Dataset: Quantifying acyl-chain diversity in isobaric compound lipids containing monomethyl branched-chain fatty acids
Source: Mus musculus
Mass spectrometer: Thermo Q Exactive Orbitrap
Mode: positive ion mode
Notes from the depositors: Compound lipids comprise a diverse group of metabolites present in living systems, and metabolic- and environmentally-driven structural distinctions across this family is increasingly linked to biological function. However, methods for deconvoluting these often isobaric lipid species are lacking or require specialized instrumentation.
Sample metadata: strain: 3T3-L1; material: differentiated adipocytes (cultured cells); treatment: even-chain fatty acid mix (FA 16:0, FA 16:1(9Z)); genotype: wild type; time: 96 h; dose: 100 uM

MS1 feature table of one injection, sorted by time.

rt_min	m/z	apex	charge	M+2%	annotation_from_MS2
19.45	820.584	1.2e7	1	18	C47H82NO8P [M+H]+
19.48	796.584	1.0e7	1	13	C45H83NO8P+
19.50	705.590	4.7e7	1	10	SM 34:0;O2, C39H81N2O6P [M+H]+
19.50	716.522	4.7e7	1	11	PE 34:2, C39H74NO8P [M+H]+
19.50	740.522	4.2e7	1	-	C41H75NO8P+
19.50	710.511	5.6e6	1	11	C40H73NO7P+
19.53	766.537	3.1e7	1	-	C43H77NO8P+
19.54	720.553	1.8e8	1	11	C39H79NO8P+
19.57	753.612	7.4e6	1	11
19.57	690.542	5.3e6	1	-	PC O-30:1, C38H76NO7P [M+H]+
19.58	808.584	4.9e7	1	-
19.58	627.534	1.6e7	1	11
19.61	717.590	2.2e7	1	12	SM 35:1;O2, C40H81N2O6P [M+H]+
19.61	509.503	4.9e6	1	8	C32H65N2O2+
19.62	577.518	8.1e6	1	9	C37H69O4+
19.64	746.569	5.1e8	1	12
19.64	1492.131	1.3e7	1	49
19.64	1518.147	5.5e6	1	48
19.65	772.584	1.2e8	1	13	C43H82NO8P [M+H]+
19.65	716.558	4.5e7	1	-	PC O-32:2, C40H78NO7P [M+H]+
19.67	766.573	5.4e7	1	-	PC O-36:5, C44H80NO7P [M+H]+
19.70	796.584	3.3e7	1	-	C45H83NO8P+
19.71	748.527	4.3e7	1	13
19.71	792.589	2.4e7	1	-	C46H83NO7P+
19.71	778.537	8.5e6	1	-
19.72	822.599	4.6e6	1	16	C47H85NO8P+
19.75	436.341	9.3e6	1	5
19.75	478.388	4.4e6	1	7	C29H52NO4+
19.78	774.542	1.7e7	1	-	C45H77NO7P+
19.78	698.511	9.4e6	1	12	C39H73NO7P+
19.78	615.534	4.7e6	1	11	C40H71O4+
19.79	718.574	4.6e7	1	10	PC O-32:1, C40H80NO7P [M+H]+
19.81	744.588	1.7e7	1	-
19.82	768.589	2.8e7	1	13	PC O-36:4, C44H82NO7P [M+H]+
19.82	794.604	2.8e7	1	12	C46H84NO7P [M+H]+
19.82	742.538	7.5e6	1	-
19.84	766.537	6.6e7	1	17	C43H77NO8P+
19.84	742.574	1.6e7	1	-	PC O-34:3, C42H80NO7P [M+H]+
19.84	798.596	5.9e6	1	-	C45H85NO8P+
19.84	711.565	5.7e6	1	7
19.84	794.566	4.5e6	1	-
19.85	784.584	1.8e8	1	-
19.85	810.600	5.7e7	1	15	PC 38:4, C46H84NO8P [M+H]+
19.85	806.566	9.6e6	1	-
19.85	1342.926	9.0e6	1	34
19.85	685.435	4.8e6	1	10
19.85	707.493	4.4e6	-	-
19.85	706.495	4.4e6	-	-
19.86	663.453	3.0e8	1	11	C42H64O4P+
19.86	736.542	3.2e7	1	14
19.86	708.511	2.9e7	1	14
19.86	680.479	1.9e7	1	12
19.86	722.527	8.6e6	1	-
19.86	754.573	6.8e6	1	-	C43H81NO7P+
19.86	327.077	6.6e6	1	-
19.88	764.573	2.0e8	1	15
19.88	750.555	1.6e8	1	13
19.88	704.522	5.9e7	1	10	C38H75NO8P+
19.88	730.538	2.3e7	1	-	C40H77NO8P+
19.88	778.590	5.0e6	1	69
19.89	834.600	6.3e7	1	19	C48H85NO8P+
19.92	754.538	3.0e7	1	15	C42H77NO8P+
19.93	724.527	1.4e8	1	12	C41H75NO7P+
19.93	674.511	3.7e7	1	10
19.93	700.527	1.3e7	1	11	C39H75NO7P+
19.96	734.569	3.3e8	1	11
19.96	752.549	9.0e6	-	-
19.98	776.558	6.9e6	1	13	C45H79NO7P+
19.99	1494.146	1.2e7	1	41
20.01	704.558	1.2e7	1	-	PC O-31:1, C39H78NO7P [M+H]+
20.05	786.599	2.3e8	1	14	C44H85NO8P+
20.05	582.508	1.6e7	1	7	DG 32:2, C35H64O5 [M+NH4]+
20.05	1546.178	1.2e7	1	47
20.05	311.257	7.2e6	1	-	C19H35O3+
20.05	547.471	5.0e6	1	14	C35H63O4+
20.06	760.584	1.0e9	1	12	C42H82NO8P [M+H]+
20.06	731.606	5.6e7	1	11	SM 36:1;O2, C41H83N2O6P [M+H]+
20.06	1520.162	2.8e7	1	47
20.06	782.566	9.0e6	1	-	C42H82NNaO8P+
20.06	730.574	5.5e6	1	-
20.11	742.538	7.2e6	1	-	C41H77NO8P+
20.11	1570.178	6.3e6	1	61
20.12	810.600	1.1e8	1	16	C46H84NO8P [M+H]+
20.14	792.553	2.3e7	1	14	C45H79NO8P+
20.14	836.615	1.5e7	1	15
20.14	706.574	6.1e6	1	13
20.14	768.552	5.0e6	-	-
20.15	794.628	1.2e7	1	-
20.15	712.527	6.5e6	1	10	C40H75NO7P+
20.15	629.550	6.3e6	1	11
20.18	520.508	2.0e7	1	7	Cer 34:1;O2, C34H67NO3 [M+H-H2O]+
20.18	538.519	1.1e7	1	8	Cer 34:1;O2, C34H67NO3 [M+H]+
20.18	732.587	6.0e6	1	14	PC O-33:1, C41H82NO7P [M+H]+
20.19	748.585	1.5e7	1	-	C41H82NO8P [M+H]+
20.22	757.621	7.9e6	1	10	SM 38:2;O2, C43H85N2O6P [M+H]+
20.25	750.543	8.4e6	1	-	C43H77NO7P+
20.28	744.553	2.9e7	1	13
20.28	768.588	2.4e7	1	-	PC O-36:4, C44H82NO7P [M+H]+
20.29	798.600	3.1e7	1	-	C45H85NO8P+
20.29	794.604	9.4e6	1	-	PC O-38:5, C46H84NO7P [M+H]+
20.32	718.538	6.8e7	1	11	C39H77NO8P+
20.34	768.554	1.0e8	1	14
20.34	688.527	6.5e6	1	10	C38H75NO7P+
20.35	738.543	7.2e6	1	-	C42H77NO7P+
20.37	794.569	1.0e7	1	-	C45H81NO8P+
20.38	748.584	4.1e7	1	12	C41H82NO8P [M+H]+
20.39	796.620	5.6e6	1	8
20.41	800.614	9.3e6	1	15	C45H87NO8P+
20.42	718.573	4.0e7	1	-	PC O-32:1, C40H80NO7P [M+H]+
20.44	744.590	3.0e7	1	-
20.44	812.615	2.1e7	1	15	C46H87NO8P+
20.44	770.605	8.2e6	1	-
20.45	774.600	2.6e8	1	13
20.45	796.582	1.4e7	1	-
20.48	596.524	5.2e6	1	8	DG 33:2, C36H66O5 [M+NH4]+
20.51	752.558	2.2e7	1	-
20.51	756.553	7.2e6	1	-	C42H79NO8P+
20.52	746.605	4.3e7	1	11
20.52	726.543	3.1e7	1	-
20.52	720.589	1.7e7	1	12
20.55	537.535	1.3e8	1	7
20.55	638.655	6.8e7	1	10
20.55	624.640	5.0e7	1	10
20.55	610.624	1.2e7	1	10	C38H80N3O2+
20.55	582.593	9.5e6	1	8
20.55	776.558	5.7e6	1	-	C45H79NO7P+
20.55	282.279	4.8e6	1	-
20.55	598.504	4.4e6	1	9	C35H64O6 [M+NH4]+
20.57	772.620	5.9e6	1	-
20.57	559.517	4.7e6	1	11
20.58	624.520	1.9e7	1	9
20.62	838.631	5.7e6	1	17
20.67	812.616	5.6e7	1	-	PC 38:3, C46H86NO8P [M+H]+
20.67	732.554	2.3e7	1	12	C40H79NO8P+
20.67	436.342	9.2e6	-	-
20.67	736.608	5.7e6	1	18	C44H82NO7+
20.71	702.543	2.2e7	1	11	C39H77NO7P+
20.71	728.558	1.0e7	1	12	C41H79NO7P+
20.75	752.558	2.5e7	1	-
20.77	762.600	5.5e7	1	12	C42H85NO8P+
20.77	778.574	4.5e6	1	-	C45H81NO7P+
20.80	1576.225	1.0e7	1	49
20.81	788.616	4.4e8	1	14	PC 36:1, C44H86NO8P [M+H]+
20.81	810.597	2.1e7	1	-	C44H86NNaO8P+
20.81	785.653	5.3e6	1	18	C45H90N2O6P+
20.85	584.524	3.0e7	1	7	DG 32:1, C35H66O5 [M+NH4]+
20.85	549.487	1.5e7	1	9	C35H65O4+
20.85	313.273	8.5e6	1	2	C19H37O3+
20.87	610.540	2.6e7	1	10
20.87	589.480	1.4e7	1	9
20.87	311.258	1.1e7	1	3	C19H35O3+
20.87	575.503	6.3e6	1	10
20.87	339.289	5.3e6	1	-	C21H39O3+
20.88	770.569	2.8e7	1	14	PE 38:3, C43H80NO8P [M+H]+
20.88	759.637	1.8e7	1	11	SM 38:1;O2, C43H87N2O6P [M+H]+
20.88	615.495	8.7e6	1	8
20.90	814.632	9.0e6	1	14	PC 38:2, C46H88NO8P [M+H]+
20.91	811.668	2.5e7	1	16
20.93	612.520	1.2e7	1	9
20.94	638.535	4.0e7	1	11
20.94	666.567	6.3e6	1	14
20.94	643.490	5.6e6	1	10
21.01	746.569	3.5e7	1	11
21.01	548.540	5.7e6	1	7	Cer 36:1;O2, C36H71NO3 [M+H-H2O]+
21.03	785.653	1.5e7	1	13	SM 40:2;O2, C45H89N2O6P [M+H]+
21.06	754.574	6.2e6	1	-	C43H81NO7P+
21.07	612.592	4.6e6	1	11	C38H78NO4+
21.14	413.266	8.4e6	1	4
21.16	799.669	6.0e6	1	14	SM 41:2;O2, C46H91N2O6P [M+H]+
21.22	603.496	5.1e6	1	8
21.23	652.551	1.1e8	1	13	C39H74NO6+
21.23	657.506	1.8e7	1	11
21.23	680.582	1.6e7	1	14
21.23	598.540	5.7e6	1	9	DG 33:1, C36H68O5 [M+NH4]+
21.23	694.597	4.9e6	1	-
21.24	708.613	5.1e6	1	20	C43H82NO6+
21.26	754.574	9.2e6	1	15	C43H81NO7P+
21.33	631.490	5.2e6	1	10	C37H68NaO6+
21.34	626.535	4.2e7	1	9	C37H72NO6+
21.36	652.671	4.6e7	1	10
21.36	738.624	7.8e6	1	15	C44H84NO7+
21.37	565.566	1.3e8	1	8
21.37	666.686	6.5e7	1	12
21.37	638.655	1.1e7	1	9
21.37	610.625	8.3e6	1	9
21.37	587.548	7.8e6	1	10
21.50	813.684	5.2e7	1	14	SM 42:2;O2, C47H93N2O6P [M+H]+
21.50	835.666	1.2e7	1	16	C47H93N2NaO6P+
21.58	638.572	8.1e6	1	-
21.58	591.496	5.4e6	1	8
21.58	551.503	4.6e6	1	6	C35H67O4+
21.59	666.566	4.0e7	1	-	C40H76NO6+
21.59	612.556	1.8e7	1	8	DG 34:1, C37H70O5 [M+NH4]+
21.59	662.572	1.2e7	1	12	C41H76NO5+
21.59	617.511	1.1e7	1	10
21.59	313.273	7.5e6	1	3	C19H37O3+
21.59	577.519	6.5e6	1	8	C37H69O4+
21.59	339.289	6.3e6	1	2	C21H39O3+
21.59	671.521	5.4e6	1	10
21.59	464.373	5.3e6	-	-	C28H50NO4+
21.59	667.527	4.9e6	1	10
21.59	586.540	4.7e6	1	11	DG 32:0, C35H68O5 [M+NH4]+
21.59	694.598	4.6e6	1	-
21.60	787.668	2.4e7	1	14
21.60	809.651	5.0e6	1	12
21.66	832.663	4.5e6	1	15
21.68	640.551	7.6e7	1	10	C38H74NO6+
21.68	668.580	1.1e7	1	10
21.68	645.506	9.6e6	1	10
21.69	596.597	1.1e7	1	9	C38H78NO3+
21.69	614.535	9.0e6	1	9	C36H72NO6+
21.73	813.684	1.5e7	1	20	SM 42:2;O2, C47H93N2O6P [M+H]+
21.76	806.648	5.1e6	1	13	C46H89NNaO8+
21.76	784.666	4.9e6	1	14	HexCer 40:1;O2, C46H89NO8 [M+H]+
21.92	680.582	8.4e7	1	-	C41H78NO6+
21.92	685.537	1.0e7	1	11	C41H74NaO6+
21.92	708.613	7.4e6	1	-
21.94	654.567	2.3e8	1	11	C39H72O6 [M+NH4]+
21.94	628.551	2.4e7	1	9	C37H70O6 [M+NH4]+
21.94	659.521	2.2e7	1	10
21.94	710.628	9.1e6	1	15
21.94	696.613	8.0e6	1	16
21.94	724.644	7.7e6	1	13
21.94	381.299	6.4e6	1	-	C23H41O4+
21.94	740.639	5.5e6	1	14	C44H86NO7+
21.94	801.684	5.5e6	1	12
21.94	549.487	4.3e6	1	-	C35H65O4+
21.95	738.660	4.9e6	1	9
21.95	383.315	4.4e6	1	4
22.08	593.598	5.4e7	1	9
22.09	694.717	3.2e7	1	12
22.09	680.702	2.0e7	1	12
22.09	666.687	4.6e6	1	10
22.11	647.458	1.4e7	1	10
22.17	694.598	2.2e7	1	-	C42H80NO6+
22.24	696.612	8.0e6	1	-
22.24	673.537	7.7e6	1	-
22.25	668.582	6.0e7	1	12	TG 37:1, C40H74O6 [M+NH4]+
22.25	815.700	2.0e7	1	14	SM 42:1;O2, C47H95N2O6P [M+H]+
22.25	837.682	4.6e6	1	-
22.31	630.618	6.2e6	1	-	Cer 42:2;O2, C42H81NO3 [M+H-H2O]+
22.31	648.628	6.1e6	1	12	Cer 42:2;O2, C42H81NO3 [M+H]+
22.34	708.613	3.3e7	1	-	TG 40:2, C43H78O6 [M+NH4]+
22.34	713.568	5.1e6	1	11
22.35	642.566	2.6e7	1	10	C38H72O6 [M+NH4]+
22.37	654.566	5.1e6	1	-
22.38	812.697	7.1e6	1	17	HexCer 42:1;O2, C48H93NO8 [M+H]+
22.38	834.679	6.6e6	1	15
22.43	604.602	6.1e6	1	11	Cer 40:1;O2, C40H79NO3 [M+H-H2O]+
22.43	622.613	4.7e6	1	10	Cer 40:1;O2, C40H79NO3 [M+H]+
22.44	734.629	1.5e7	1	27	TG 42:3, C45H80O6 [M+NH4]+
22.46	710.627	1.1e7	1	-
22.57	687.552	1.1e7	1	12	C41H76O6 [M+Na]+
22.57	624.628	5.2e6	1	9
22.57	738.660	4.5e6	1	-
22.59	682.598	1.0e8	1	15	TG 38:1, C41H76O6 [M+NH4]+
22.61	656.582	9.1e7	1	10	C39H74O6 [M+NH4]+
22.61	383.315	5.9e6	1	4	C23H43O4+
22.63	722.629	1.7e7	1	27	TG 41:2, C44H80O6 [M+NH4]+
22.63	661.537	7.5e6	1	12
22.73	549.487	6.2e6	1	-
22.73	838.748	5.4e6	1	18
22.74	748.644	8.0e6	1	-	TG 43:3, C46H82O6 [M+NH4]+
22.79	696.613	3.1e7	1	14	TG 39:1, C42H78O6 [M+NH4]+
22.85	670.597	1.7e7	1	12	TG 37:0, C40H76O6 [M+NH4]+
22.90	736.644	5.9e7	1	-
22.90	741.599	8.5e6	1	14
22.96	738.654	9.9e6	1	-
22.98	710.629	7.3e7	1	13	TG 40:1, C43H80O6 [M+NH4]+
22.98	715.584	8.1e6	1	12	C43H80O6 [M+Na]+
23.03	762.660	5.0e7	1	17	TG 44:3, C47H84O6 [M+NH4]+
23.03	767.615	6.4e6	1	15
23.08	632.633	1.0e7	1	10	Cer 42:1;O2, C42H83NO3 [M+H-H2O]+
23.08	650.644	8.9e6	1	11	Cer 42:1;O2, C42H83NO3 [M+H]+
23.08	788.675	8.2e6	1	-	TG 46:4, C49H86O6 [M+NH4]+
23.12	684.613	3.6e7	1	11	TG 38:0, C41H78O6 [M+NH4]+
23.16	699.595	6.7e6	1	12
23.19	755.615	5.5e6	1	14
23.21	750.660	4.7e7	1	17	TG 43:2, C46H84O6 [M+NH4]+
23.22	776.676	4.3e7	1	21	TG 45:3, C48H86O6 [M+NH4]+
23.22	781.631	5.6e6	1	17
23.24	724.644	4.0e7	1	13	TG 41:1, C44H82O6 [M+NH4]+
23.24	729.599	4.4e6	1	13	C44H82NaO6+
23.32	698.629	9.4e6	1	12	TG 39:0, C42H80O6 [M+NH4]+
23.38	802.691	5.9e6	1	-	TG 47:4, C50H88O6 [M+NH4]+
23.40	814.691	5.5e6	1	-	TG 48:5, C51H88O6 [M+NH4]+
23.44	795.628	1.9e7	1	18
23.44	812.654	1.8e7	1	15
23.48	493.424	5.0e6	1	7
23.50	769.631	1.3e7	1	15
23.51	790.691	4.6e8	1	17	TG 46:3, C49H88O6 [M+NH4]+
23.51	764.676	2.4e8	1	17
23.51	795.647	3.1e7	1	18
23.51	818.719	1.6e7	1	-
23.51	860.769	1.5e7	1	18
23.51	846.753	1.0e7	1	-
23.51	834.753	1.0e7	1	15
23.51	874.785	9.3e6	1	19	C55H104NO6+
23.51	519.440	9.3e6	1	-	C33H59O4+
23.51	832.738	6.7e6	1	-
23.51	848.767	6.5e6	-	-	C53H102NO6+
23.51	547.471	5.9e6	1	-	C35H63O4+
23.53	738.660	1.3e8	1	14
23.53	808.737	6.2e6	1	13
23.54	866.722	1.1e7	1	42	TG 52:7, C55H92O6 [M+NH4]+
23.58	743.615	6.0e6	1	14
23.64	712.644	2.5e7	1	13	TG 40:0, C43H82O6 [M+NH4]+
23.65	816.707	7.0e7	1	-
23.65	821.662	8.8e6	1	17
23.74	892.738	2.9e7	1	22	TG 54:8, C57H94O6 [M+NH4]+
23.76	866.722	1.0e7	1	-	TG 52:7, C55H92O6 [M+NH4]+
23.78	809.661	2.6e7	1	17
23.78	832.736	1.3e7	1	-
23.78	860.769	7.5e6	1	-
23.80	804.707	3.5e8	1	19	TG 47:3, C50H90O6 [M+NH4]+
23.80	874.785	1.0e7	1	21
23.80	533.456	6.6e6	1	-
23.80	888.800	5.8e6	1	22
23.81	834.752	7.9e6	-	-
23.81	862.783	6.2e6	1	18
23.83	778.691	2.7e8	1	17	TG 45:2, C48H88O6 [M+NH4]+
23.83	752.675	1.0e8	1	14	TG 43:1, C46H86O6 [M+NH4]+
23.83	848.768	1.0e7	1	16	C53H102NO6+
23.84	822.752	4.7e6	1	17
23.86	842.722	2.8e7	1	-	TG 50:5, C53H92O6 [M+NH4]+
23.86	783.646	1.4e7	1	16	C48H88O6 [M+Na]+
23.87	854.722	6.0e6	1	-
23.87	757.631	4.9e6	1	13
23.88	726.660	1.6e7	1	13	TG 41:0, C44H84O6 [M+NH4]+
23.96	830.722	4.1e7	1	-	TG 49:4, C52H92O6 [M+NH4]+
23.97	868.738	5.4e7	1	24
23.97	894.753	1.7e7	1	35
23.97	478.389	8.7e6	1	-	C29H52NO4+
23.97	873.693	6.7e6	1	26
24.03	906.755	5.1e6	1	26	TG 55:8, C58H96O6 [M+NH4]+
24.06	860.769	1.3e7	1	-
24.06	1624.367	4.5e6	1	84
24.07	823.677	6.2e7	1	19
24.07	888.800	4.5e7	1	19
24.07	874.785	2.4e7	1	-
24.07	902.815	2.4e7	1	22	C57H108NO6+
24.07	847.755	1.9e7	-	-
24.07	880.738	1.1e7	1	-
24.07	839.649	5.8e6	1	20
24.07	801.695	5.5e6	1	-
24.08	818.722	2.2e9	1	17
24.08	547.471	6.6e7	1	8	C35H63O4+
24.11	521.456	2.5e7	1	8	C33H61O4+
24.11	818.658	1.0e7	1	23
24.13	792.707	1.0e9	1	16
24.14	848.767	1.4e7	1	-
24.16	766.691	2.8e8	1	14	TG 44:1, C47H88O6 [M+NH4]+
24.16	797.661	2.3e7	-	-
24.16	792.783	7.4e6	1	-
24.16	792.768	5.7e6	1	-
24.16	771.646	4.7e6	-	-	C47H88NaO6+
24.17	862.784	2.6e7	1	19
24.17	519.440	7.0e6	1	-	C33H59O4+
24.18	876.798	1.3e7	1	19
24.18	836.768	9.6e6	1	21
24.18	549.487	7.7e6	1	11
24.20	868.737	1.6e7	1	-
24.20	798.664	1.3e7	1	-
24.20	914.815	4.9e6	-	-
24.23	740.675	3.4e7	1	15
24.25	844.737	1.8e8	1	21	TG 50:4, C53H94O6 [M+NH4]+
24.25	849.693	1.1e7	1	22
24.28	478.388	8.1e6	1	7
24.31	856.737	1.7e7	1	-	C54H98NO6+
24.31	882.753	1.7e7	1	24	TG 53:6, C56H96O6 [M+NH4]+
24.35	920.769	1.5e7	1	22
24.38	902.815	2.7e7	1	21	C57H108NO6+
24.38	860.769	1.8e7	1	-
24.38	916.832	1.2e7	1	25	C58H110NO6+
24.38	889.803	1.1e7	-	-
24.40	832.738	9.1e8	1	19
24.40	894.753	5.0e7	1	-
24.40	837.692	3.1e7	1	17
24.40	561.487	1.4e7	1	-	C36H65O4+
24.40	899.706	4.5e6	1	-
24.41	868.737	9.3e6	1	-	TG 52:6, C55H94O6 [M+NH4]+
24.42	547.471	1.7e7	1	-	C35H63O4+
24.44	806.723	1.5e9	1	16	TG 47:2, C50H92O6 [M+NH4]+
24.44	876.800	3.8e7	1	20
24.44	535.471	3.4e7	1	7	C34H63O4+
24.44	862.784	2.3e7	1	-
24.44	890.815	2.0e7	1	20
24.47	836.763	8.6e6	1	-
24.47	521.455	6.5e6	1	-	C33H61O4+
24.47	533.456	4.9e6	1	-
24.47	509.456	4.8e6	1	-	C32H61O4+
24.48	780.707	4.0e8	1	15	TG 45:1, C48H90O6 [M+NH4]+
24.48	811.677	3.2e7	1	15
24.50	850.783	1.4e7	1	20
24.50	864.795	8.0e6	1	14
24.52	754.691	4.3e7	1	15	TG 43:0, C46H88O6 [M+NH4]+
24.52	785.662	9.2e6	1	18	C48H90O6 [M+Na]+
24.55	863.709	4.5e6	1	16
24.57	858.753	5.6e7	1	-	TG 51:4, C54H96O6 [M+NH4]+
24.61	922.784	9.7e6	1	36	TG 56:7, C59H100O6 [M+NH4]+
